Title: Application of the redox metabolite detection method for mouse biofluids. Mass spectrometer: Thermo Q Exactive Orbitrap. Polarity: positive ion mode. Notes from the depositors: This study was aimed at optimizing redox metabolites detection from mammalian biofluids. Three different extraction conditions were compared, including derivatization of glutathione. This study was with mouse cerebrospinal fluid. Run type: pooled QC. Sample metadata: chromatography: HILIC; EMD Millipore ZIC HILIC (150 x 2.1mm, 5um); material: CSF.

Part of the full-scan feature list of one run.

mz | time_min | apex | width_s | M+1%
186.185 | 10.61 | 3.4e4 | 11 | -
144.928 | 10.61 | 3.1e4 | 13 | -
141.139 | 10.61 | 3.0e4 | 18 | -
125.038 | 10.61 | 3.0e4 | 24 | -
202.922 | 10.61 | 2.9e4 | 11 | -
243.965 | 10.61 | 2.6e4 | 13 | -
577.413 | 10.61 | 2.2e4 | 20 | -
112.087 | 10.61 | 2.1e4 | 9 | -
240.096 | 10.61 | 2.0e4 | 11 | -
438.379 | 10.65 | 5.0e4 | 116 | -
431.384 | 10.65 | 3.6e4 | 31 | -
154.134 | 10.65 | 2.9e4 | 9 | -
164.103 | 10.65 | 2.8e4 | 11 | -
335.073 | 10.65 | 2.8e4 | 9 | -
205.017 | 10.65 | 2.7e4 | 11 | -
142.948 | 10.69 | 9.3e4 | 13 | -
167.082 | 10.69 | 3.7e4 | 46 | -
452.986 | 10.69 | 3.6e4 | 9 | -
100.024 | 10.69 | 3.3e4 | 13 | -
612.181 | 10.69 | 3.1e4 | 24 | -
124.039 | 10.69 | 3.0e4 | 35 | -
115.075 | 10.69 | 2.5e4 | 28 | -
200.201 | 10.69 | 2.3e4 | 22 | -
369.054 | 10.72 | 8.8e4 | 18 | -
309.984 | 10.72 | 6.1e4 | 15 | -
329.061 | 10.72 | 4.0e4 | 15 | -
268.104 | 10.72 | 3.3e4 | 55 | -
239.128 | 10.72 | 3.2e4 | 31 | -
309.227 | 10.72 | 2.3e4 | 13 | -
217.107 | 10.72 | 2.3e4 | 11 | -
372.951 | 10.76 | 3.8e4 | 18 | -
290.949 | 10.76 | 2.9e4 | 9 | -
226.097 | 10.76 | 2.8e4 | 18 | -
125.096 | 10.76 | 2.7e4 | 18 | -
493.408 | 10.76 | 2.7e4 | 15 | -
127.112 | 10.76 | 2.6e4 | 11 | -
120.044 | 10.76 | 2.2e4 | 13 | -
200.040 | 10.80 | 5.9e4 | 35 | -
664.462 | 10.80 | 5.2e4 | 77 | -
121.040 | 10.80 | 3.5e4 | 28 | -
